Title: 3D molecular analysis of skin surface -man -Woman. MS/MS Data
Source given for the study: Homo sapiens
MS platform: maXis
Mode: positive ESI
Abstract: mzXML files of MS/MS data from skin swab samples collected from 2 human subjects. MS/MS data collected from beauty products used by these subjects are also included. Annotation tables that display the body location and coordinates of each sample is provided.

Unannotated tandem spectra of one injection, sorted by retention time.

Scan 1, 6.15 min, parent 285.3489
mz[283.1887]=100 | mz[240.2332]=92 | mz[194.9981]=82 | mz[219.7551]=78 | mz[273.3050]=77 | mz[283.1485]=75 | mz[136.9307]=73 | mz[207.1431]=67 | mz[185.0805]=65 | mz[145.1221]=63 | mz[283.2630]=50 | mz[275.8867]=48 | mz[205.1205]=43 | mz[267.1883]=38 | mz[265.0169]=13 | mz[228.1999]=8

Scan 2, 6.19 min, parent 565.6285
mz[294.2365]=100 | mz[295.2383]=23 | mz[294.2827]=16 | mz[310.2760]=13 | mz[526.5776]=13 | mz[359.1392]=13 | mz[293.2308]=12 | mz[259.1575]=12 | mz[124.9753]=11 | mz[483.9413]=11 | mz[126.1547]=10 | mz[155.0936]=10 | mz[563.3035]=10 | mz[481.2706]=9 | mz[135.0628]=9 | mz[293.1354]=9 | mz[399.2110]=9 | mz[341.2382]=9 | mz[515.3466]=9 | mz[159.1138]=9 | mz[191.0863]=9 | mz[505.3319]=9 | mz[399.1831]=8 | mz[196.7803]=8 | mz[428.2000]=8 | mz[563.3556]=7 | mz[296.2437]=7 | mz[479.7527]=7

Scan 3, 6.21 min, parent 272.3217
mz[109.1027]=100 | mz[83.9358]=97 | mz[190.1550]=71 | mz[157.1173]=65 | mz[153.0265]=58 | mz[255.2349]=55 | mz[254.0768]=48 | mz[211.2034]=31 | mz[213.9973]=29 | mz[111.1363]=19

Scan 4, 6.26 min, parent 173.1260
mz[132.0024]=100 | mz[171.1365]=91 | mz[115.0357]=87 | mz[125.9804]=83 | mz[158.1163]=81 | mz[126.9521]=75 | mz[133.0813]=74 | mz[171.0558]=60 | mz[130.0029]=40

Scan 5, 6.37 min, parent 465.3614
mz[385.2922]=100 | mz[386.2931]=25 | mz[387.3017]=12 | mz[350.0048]=10 | mz[406.1663]=8 | mz[112.9898]=8 | mz[422.9122]=8 | mz[189.0481]=7 | mz[422.2014]=7 | mz[109.0652]=7 | mz[426.2052]=7 | mz[463.2760]=7 | mz[111.0272]=7 | mz[343.2184]=7 | mz[136.9213]=7 | mz[431.2438]=7 | mz[450.2620]=7 | mz[171.9992]=6 | mz[239.0810]=6 | mz[385.3678]=6 | mz[150.9784]=6 | mz[463.3084]=6 | mz[281.2564]=6 | mz[286.3144]=6 | mz[306.2480]=6 | mz[458.1537]=6 | mz[463.1612]=6 | mz[310.1323]=5

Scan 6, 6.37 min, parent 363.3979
mz[251.1735]=100 | mz[105.0325]=83 | mz[361.1488]=72 | mz[213.2265]=66 | mz[195.1182]=61 | mz[267.2239]=61 | mz[297.1450]=59 | mz[348.1126]=59 | mz[347.1851]=58 | mz[111.0461]=55 | mz[98.9822]=53 | mz[127.8994]=52 | mz[361.2344]=52 | mz[361.1819]=50 | mz[267.2629]=41 | mz[282.1681]=27

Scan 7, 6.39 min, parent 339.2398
mz[142.9362]=100 | mz[297.2411]=43 | mz[105.0814]=40 | mz[197.0986]=40 | mz[318.9010]=39 | mz[337.1996]=39 | mz[296.8878]=37 | mz[305.2912]=36 | mz[258.1015]=35 | mz[339.2415]=34 | mz[314.1786]=33 | mz[337.1010]=28 | mz[153.8102]=27 | mz[337.2581]=26 | mz[156.8355]=15 | mz[337.2289]=14 | mz[258.9749]=11

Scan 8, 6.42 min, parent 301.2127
mz[226.0885]=100 | mz[261.1053]=90 | mz[127.0076]=83 | mz[87.9362]=79 | mz[280.2195]=72 | mz[245.0878]=67 | mz[229.0179]=64 | mz[245.1429]=60 | mz[299.1789]=57 | mz[299.2697]=55 | mz[109.0984]=50 | mz[279.0616]=48 | mz[246.0784]=41

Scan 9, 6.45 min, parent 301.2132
mz[265.2543]=100 | mz[301.2113]=97 | mz[111.9474]=95 | mz[197.1320]=90 | mz[253.0721]=90 | mz[269.1332]=85 | mz[151.1492]=81 | mz[283.0343]=66 | mz[90.0478]=61 | mz[296.9150]=59 | mz[191.0338]=54 | mz[234.9303]=54 | mz[299.0789]=42 | mz[299.3233]=37 | mz[108.0928]=24 | mz[222.2721]=22 | mz[258.2324]=14

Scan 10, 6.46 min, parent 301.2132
mz[245.1022]=100 | mz[281.0504]=81 | mz[201.1613]=75 | mz[277.2197]=69 | mz[230.0820]=66 | mz[243.0816]=66 | mz[229.0389]=65 | mz[129.0947]=63 | mz[292.1956]=63 | mz[97.1026]=62 | mz[283.0376]=62 | mz[222.8687]=56 | mz[265.2530]=56 | mz[154.1261]=51 | mz[161.9751]=50 | mz[173.1492]=44 | mz[245.0804]=43 | mz[194.9756]=40 | mz[189.8640]=31 | mz[285.1605]=31 | mz[90.0516]=26 | mz[96.8988]=19 | mz[173.1701]=19 | mz[171.0115]=16

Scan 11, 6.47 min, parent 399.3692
mz[397.7423]=100 | mz[332.9330]=68 | mz[222.2305]=67 | mz[255.0988]=59 | mz[397.2145]=57 | mz[245.0679]=56 | mz[317.1761]=55 | mz[283.2518]=54 | mz[134.9956]=52 | mz[78.0965]=51 | mz[264.1361]=51 | mz[396.1235]=46 | mz[221.1522]=45 | mz[296.2947]=45 | mz[319.2988]=45 | mz[323.1180]=44 | mz[370.1917]=44 | mz[340.1580]=43 | mz[357.2220]=43 | mz[297.8070]=41 | mz[210.1230]=39 | mz[345.2781]=37 | mz[215.1570]=34 | mz[364.2473]=33 | mz[335.8925]=32 | mz[212.0542]=31 | mz[397.1459]=30 | mz[355.1379]=28

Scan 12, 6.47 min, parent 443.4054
mz[441.2686]=100 | mz[220.9747]=43 | mz[418.6841]=40 | mz[105.0732]=39 | mz[274.1703]=38 | mz[305.1449]=37 | mz[308.2986]=35 | mz[333.1231]=35 | mz[156.0837]=35 | mz[441.2290]=35 | mz[138.9942]=34 | mz[383.1394]=33 | mz[202.9629]=33 | mz[317.7718]=33 | mz[424.3461]=31 | mz[191.1108]=31 | mz[425.2762]=30 | mz[363.3138]=29 | mz[353.0786]=28 | mz[441.3334]=28 | mz[217.1023]=26 | mz[291.1897]=26 | mz[425.1949]=26 | mz[441.7604]=26 | mz[285.1807]=24 | mz[425.3139]=24 | mz[195.1673]=23 | mz[254.0384]=23

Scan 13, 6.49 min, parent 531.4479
mz[451.3611]=100 | mz[452.3622]=29 | mz[283.1755]=27 | mz[529.3501]=21 | mz[177.1068]=19 | mz[529.3189]=17 | mz[117.0914]=15 | mz[213.2195]=14 | mz[284.1781]=13 | mz[408.3747]=13 | mz[101.8553]=12 | mz[257.2436]=12 | mz[363.2911]=12 | mz[451.3052]=11 | mz[178.1277]=11 | mz[364.3044]=11 | mz[133.0861]=10 | mz[243.7646]=10 | mz[142.9368]=10 | mz[195.1146]=10 | mz[124.0826]=10 | mz[276.2632]=9 | mz[389.1923]=9 | mz[265.1591]=9 | mz[529.8057]=9 | mz[197.1292]=9 | mz[301.2708]=9 | mz[126.0250]=9

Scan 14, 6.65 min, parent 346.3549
mz[241.2315]=100 | mz[193.0549]=81 | mz[315.0535]=79 | mz[82.9687]=70 | mz[212.1121]=70 | mz[185.9827]=62 | mz[319.2383]=62 | mz[293.8986]=61 | mz[307.1049]=57 | mz[326.3954]=57 | mz[231.9327]=55 | mz[280.9826]=53 | mz[230.9066]=52 | mz[306.2024]=49 | mz[283.2652]=45 | mz[172.9607]=44 | mz[274.1242]=44 | mz[197.0817]=42 | mz[280.9459]=42 | mz[307.1467]=42 | mz[325.7127]=18

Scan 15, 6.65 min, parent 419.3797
mz[113.0511]=100 | mz[417.3697]=100 | mz[359.3575]=98 | mz[153.1716]=93 | mz[260.0548]=91 | mz[387.7607]=91 | mz[198.0857]=89 | mz[251.0125]=89 | mz[347.1959]=89 | mz[358.8786]=85 | mz[324.7116]=83 | mz[401.2326]=80 | mz[408.2659]=78 | mz[303.2466]=74 | mz[363.1848]=74 | mz[417.1790]=74 | mz[358.9352]=70 | mz[365.9620]=67 | mz[265.7912]=65 | mz[398.0465]=65 | mz[313.0999]=57 | mz[416.3665]=57 | mz[416.9190]=46 | mz[355.7719]=22 | mz[334.2498]=17 | mz[181.1599]=13

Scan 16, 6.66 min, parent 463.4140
mz[449.0760]=100 | mz[80.9674]=89 | mz[95.0548]=89 | mz[371.8167]=89 | mz[461.2874]=89 | mz[413.2624]=84 | mz[223.1272]=81 | mz[442.2753]=79 | mz[441.9239]=78 | mz[288.9294]=75 | mz[358.6789]=71 | mz[164.1117]=68 | mz[410.3471]=68 | mz[257.1846]=67 | mz[334.9450]=67 | mz[427.7260]=65 | mz[260.1671]=62 | mz[343.1923]=62 | mz[209.0601]=59 | mz[385.1751]=59 | mz[239.1423]=57 | mz[384.1488]=57 | mz[316.9777]=56 | mz[325.2320]=56 | mz[444.3281]=56 | mz[260.9380]=54 | mz[374.7961]=54 | mz[401.2446]=54

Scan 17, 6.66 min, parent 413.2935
mz[271.1640]=100 | mz[301.0780]=100 | mz[171.1416]=84 | mz[322.9142]=80 | mz[385.6985]=80 | mz[169.1923]=73 | mz[132.1030]=71 | mz[356.7032]=71 | mz[375.2893]=71 | mz[411.3271]=71 | mz[397.3135]=69 | mz[324.2098]=67 | mz[210.1144]=64 | mz[325.7737]=64 | mz[363.1962]=62 | mz[411.2666]=62 | mz[406.2221]=60 | mz[280.1993]=58 | mz[188.0998]=56 | mz[270.2768]=53 | mz[365.1669]=53 | mz[350.8910]=49 | mz[411.0810]=49 | mz[326.8916]=47 | mz[349.0261]=42 | mz[398.2966]=36 | mz[371.1417]=35 | mz[373.2453]=29

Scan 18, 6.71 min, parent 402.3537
mz[367.7155]=100 | mz[400.3177]=89 | mz[400.2573]=78 | mz[282.2184]=75 | mz[371.8478]=71 | mz[399.3157]=71 | mz[109.1110]=69 | mz[399.2428]=68 | mz[200.9556]=65 | mz[380.7717]=65 | mz[193.1050]=57 | mz[145.0477]=49 | mz[257.2455]=49 | mz[320.2884]=49 | mz[163.0533]=48 | mz[334.7925]=48 | mz[270.9645]=43 | mz[362.2303]=37 | mz[307.6739]=32 | mz[334.3267]=31 | mz[382.1357]=22 | mz[381.0785]=18 | mz[256.2030]=17

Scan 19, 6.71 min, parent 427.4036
mz[311.2932]=100 | mz[312.2966]=42 | mz[324.3245]=29 | mz[407.1777]=18 | mz[273.1536]=17 | mz[408.2383]=17 | mz[322.3142]=16 | mz[425.2805]=16 | mz[299.2066]=15 | mz[182.0476]=14 | mz[424.2851]=14 | mz[325.3226]=14 | mz[367.1358]=13 | mz[308.2606]=13 | mz[343.2591]=13 | mz[424.7733]=13 | mz[309.2850]=13 | mz[355.2021]=13 | mz[226.9841]=12 | mz[157.0225]=12 | mz[279.9233]=12 | mz[425.3473]=11 | mz[208.1350]=11 | mz[219.1331]=11 | mz[385.1837]=11 | mz[226.9481]=10 | mz[353.1276]=10 | mz[413.4814]=10

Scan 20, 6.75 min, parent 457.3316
mz[403.8553]=100 | mz[454.2985]=94 | mz[415.2710]=83 | mz[455.2616]=83 | mz[289.2067]=78 | mz[217.1491]=76 | mz[359.1236]=76 | mz[142.9392]=70 | mz[206.9594]=61 | mz[267.1748]=61 | mz[329.2485]=59 | mz[443.5146]=59 | mz[211.1452]=57 | mz[260.9507]=57 | mz[338.9040]=57 | mz[340.1909]=57 | mz[354.0325]=56 | mz[453.2557]=56 | mz[419.3357]=52 | mz[390.3116]=50 | mz[374.9077]=48 | mz[309.1026]=44 | mz[434.1862]=41 | mz[443.4350]=41 | mz[341.2266]=37 | mz[451.3430]=37 | mz[440.0758]=35 | mz[304.2314]=31

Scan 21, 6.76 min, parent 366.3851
mz[240.7573]=100 | mz[167.1796]=96 | mz[357.7561]=96 | mz[86.9574]=87 | mz[221.2172]=87 | mz[281.9472]=79 | mz[224.0108]=77 | mz[267.3017]=69 | mz[364.1751]=69 | mz[227.2176]=63 | mz[279.8996]=62 | mz[112.1369]=56 | mz[364.3687]=52 | mz[349.2343]=50 | mz[361.3063]=48 | mz[336.9325]=35 | mz[338.9516]=15

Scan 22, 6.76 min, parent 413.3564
mz[333.3059]=100 | mz[151.1006]=62 | mz[334.3021]=35 | mz[150.9780]=34 | mz[152.0998]=28 | mz[337.2175]=28 | mz[138.9730]=28 | mz[141.0661]=28 | mz[109.0381]=27 | mz[307.3699]=26 | mz[196.1191]=26 | mz[151.1207]=25 | mz[286.2231]=25 | mz[411.3327]=25 | mz[212.0396]=24 | mz[329.2160]=24 | mz[133.0890]=23 | mz[183.2100]=23 | mz[184.2149]=23 | mz[127.9803]=22 | mz[350.8909]=22 | mz[393.2496]=21 | mz[370.1194]=20 | mz[331.9257]=19 | mz[411.1656]=17 | mz[227.2296]=15 | mz[394.7148]=11 | mz[288.9428]=10

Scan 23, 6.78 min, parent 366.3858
mz[279.2574]=100 | mz[161.8788]=82 | mz[123.1136]=80 | mz[237.1678]=73 | mz[364.3231]=73 | mz[267.1877]=68 | mz[364.2585]=62 | mz[135.0117]=60 | mz[240.1186]=60 | mz[195.0199]=58 | mz[295.1380]=57 | mz[319.2488]=43 | mz[299.1785]=32 | mz[278.2707]=13

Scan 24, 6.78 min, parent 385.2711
mz[343.1331]=100 | mz[383.1921]=80 | mz[121.9440]=75 | mz[243.9353]=70 | mz[284.1498]=67 | mz[365.8933]=58 | mz[383.2755]=48 | mz[341.2228]=42 | mz[333.2173]=40 | mz[324.9409]=28 | mz[82.0091]=22

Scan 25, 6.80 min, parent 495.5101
mz[327.1988]=100 | mz[237.1556]=95 | mz[133.0852]=92 | mz[177.1108]=85 | mz[304.1480]=82 | mz[169.1933]=80 | mz[173.9302]=80 | mz[385.1866]=72 | mz[371.2527]=71 | mz[254.1398]=68 | mz[356.2222]=68 | mz[257.1908]=67 | mz[248.2020]=66 | mz[111.1152]=63 | mz[281.1426]=63 | mz[239.1822]=62 | mz[100.9296]=61 | mz[378.2360]=61 | mz[449.1432]=61 | mz[283.1660]=58 | mz[443.2632]=58 | mz[225.1229]=57 | mz[213.2167]=56 | mz[221.1402]=56 | mz[450.2403]=56 | mz[187.7805]=54 | mz[275.1965]=54 | mz[129.0200]=53

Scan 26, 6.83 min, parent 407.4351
mz[239.1498]=100 | mz[177.1121]=77 | mz[405.2716]=51 | mz[368.7415]=42 | mz[366.2926]=40 | mz[343.6858]=38 | mz[325.1702]=37 | mz[337.7543]=37 | mz[221.1459]=35 | mz[133.0836]=34 | mz[310.8257]=33 | mz[257.2469]=33 | mz[301.2674]=33 | mz[257.0406]=32 | mz[341.2629]=32 | mz[245.1890]=31 | mz[213.2173]=26 | mz[319.2769]=26 | mz[238.9266]=25 | mz[263.1148]=24 | mz[323.2427]=24 | mz[349.1445]=20 | mz[363.2980]=20 | mz[341.2078]=19 | mz[232.0991]=15 | mz[387.3331]=10

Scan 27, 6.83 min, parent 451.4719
mz[383.1861]=100 | mz[355.4036]=25 | mz[412.1421]=25 | mz[133.0863]=24 | mz[384.1845]=24 | mz[134.0952]=24 | mz[133.0443]=22 | mz[267.1419]=22 | mz[328.1478]=21 | mz[377.0021]=21 | mz[385.1877]=21 | mz[445.7713]=21 | mz[135.0000]=20 | mz[225.2033]=20 | mz[283.1793]=18 | mz[258.2478]=18 | mz[169.1869]=17 | mz[221.1370]=17 | mz[341.2573]=17 | mz[337.1878]=15 | mz[338.9365]=15 | mz[435.3722]=15 | mz[356.2068]=14 | mz[189.0421]=13 | mz[363.3359]=13 | mz[403.2193]=13 | mz[431.3171]=12 | mz[301.2605]=12

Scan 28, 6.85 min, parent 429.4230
mz[311.2906]=100 | mz[356.2256]=44 | mz[378.2782]=39 | mz[312.2918]=33 | mz[131.9610]=30 | mz[427.3064]=30 | mz[95.0178]=28 | mz[254.1427]=28 | mz[295.7089]=28 | mz[279.6963]=28 | mz[285.2441]=28 | mz[304.0367]=27 | mz[344.2394]=27 | mz[353.2575]=26 | mz[272.8405]=26 | mz[324.3276]=26 | mz[341.1822]=26 | mz[389.4272]=26 | mz[426.6727]=26 | mz[204.1379]=25 | mz[381.2018]=23 | mz[385.2058]=23 | mz[427.0714]=23 | mz[110.8740]=23 | mz[387.2549]=23 | mz[226.9475]=22 | mz[374.8957]=22

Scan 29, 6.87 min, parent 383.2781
mz[261.0532]=100 | mz[341.2188]=86 | mz[356.7026]=86 | mz[133.0787]=81 | mz[133.1040]=73 | mz[253.9491]=69 | mz[327.1897]=69 | mz[113.0593]=67 | mz[225.2779]=66 | mz[352.3604]=66 | mz[236.7938]=64 | mz[269.2632]=62 | mz[283.2379]=61 | mz[339.1086]=61 | mz[343.2101]=61 | mz[299.1643]=59 | mz[342.2182]=59 | mz[318.8539]=55 | mz[367.3215]=53 | mz[302.2006]=52 | mz[381.2948]=52 | mz[381.3765]=50 | mz[195.0780]=48 | mz[292.9880]=42 | mz[341.0938]=39 | mz[381.2479]=39 | mz[271.8684]=31 | mz[380.3784]=31

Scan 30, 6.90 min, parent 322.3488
mz[116.0858]=100 | mz[269.1231]=89 | mz[268.7935]=82 | mz[277.0837]=80 | mz[179.9059]=75 | mz[192.8171]=70 | mz[317.3673]=70 | mz[223.0736]=64 | mz[318.7974]=63 | mz[267.8353]=57 | mz[320.3696]=55 | mz[299.9568]=52 | mz[307.2407]=52 | mz[317.6899]=50 | mz[144.9180]=48 | mz[284.9218]=39 | mz[257.2993]=30
